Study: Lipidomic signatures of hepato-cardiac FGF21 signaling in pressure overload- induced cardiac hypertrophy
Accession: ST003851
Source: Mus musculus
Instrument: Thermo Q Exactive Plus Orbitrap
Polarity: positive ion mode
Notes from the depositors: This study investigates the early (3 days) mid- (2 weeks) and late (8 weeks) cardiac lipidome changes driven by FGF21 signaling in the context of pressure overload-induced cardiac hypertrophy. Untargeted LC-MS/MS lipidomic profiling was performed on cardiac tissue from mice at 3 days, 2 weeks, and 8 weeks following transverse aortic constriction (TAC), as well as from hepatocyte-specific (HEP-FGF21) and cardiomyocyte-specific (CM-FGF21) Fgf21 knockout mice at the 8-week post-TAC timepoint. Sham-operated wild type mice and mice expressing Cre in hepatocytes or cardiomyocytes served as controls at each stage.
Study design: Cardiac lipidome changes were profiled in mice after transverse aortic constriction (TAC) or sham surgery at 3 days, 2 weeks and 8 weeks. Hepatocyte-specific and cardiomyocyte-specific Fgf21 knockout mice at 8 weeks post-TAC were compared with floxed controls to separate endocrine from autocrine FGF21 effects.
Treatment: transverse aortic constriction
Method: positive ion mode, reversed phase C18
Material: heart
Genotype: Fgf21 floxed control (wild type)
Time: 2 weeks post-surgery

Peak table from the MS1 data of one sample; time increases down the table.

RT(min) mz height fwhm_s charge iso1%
13.89 740.6407 1.4e5 7 - -
13.89 589.5669 1.2e5 46 - -
13.89 213.1904 9.5e4 11 - -
13.89 685.4359 9.0e4 18 - -
13.92 732.5909 1.6e6 8 1 41
13.92 706.5987 1.6e6 8 - -
13.92 758.6064 1.6e6 9 1 44
13.92 776.6533 1.5e6 13 1 48
13.92 596.5980 6.7e5 8 - -
13.92 754.5728 2.5e5 6 - -
13.92 814.6335 1.9e5 22 - -
13.92 728.6043 7.3e4 11 - -
13.96 735.7340 1.5e6 7 - -
13.96 692.6666 1.4e6 7 1 40
13.96 656.5947 1.3e6 7 - -
13.96 624.6403 1.2e6 42 1 43
13.96 802.6699 1.0e6 9 1 49
13.96 678.6509 7.9e5 7 - -
13.96 693.6872 5.7e5 7 - -
13.96 778.5903 3.6e5 57 1 68
13.96 834.6363 2.7e5 7 - -
13.96 852.6861 2.1e5 11 - -
13.96 676.6716 1.9e5 65 - -
13.96 152.0705 1.6e5 353 - -
13.96 540.5350 1.5e5 65 - -
13.96 878.6999 1.2e5 11 1 54
13.96 478.3008 6.7e4 26 - -
13.99 722.5275 1.4e6 37 - -
13.99 918.6941 9.8e5 9 1 58
13.99 856.6785 8.3e5 9 1 52
13.99 680.4805 5.2e5 57 - -
13.99 838.6321 4.8e5 6 - -
13.99 550.6284 4.5e5 65 - -
13.99 808.6221 4.4e5 6 - -
13.99 736.5431 4.2e5 53 - -
13.99 770.6508 9.6e4 33 - -
13.99 436.2904 6.7e4 11 - -
14.01 841.7147 1.1e6 7 1 49
14.01 804.7052 5.3e5 6 1 27
14.01 624.6288 2.2e5 17 1 39
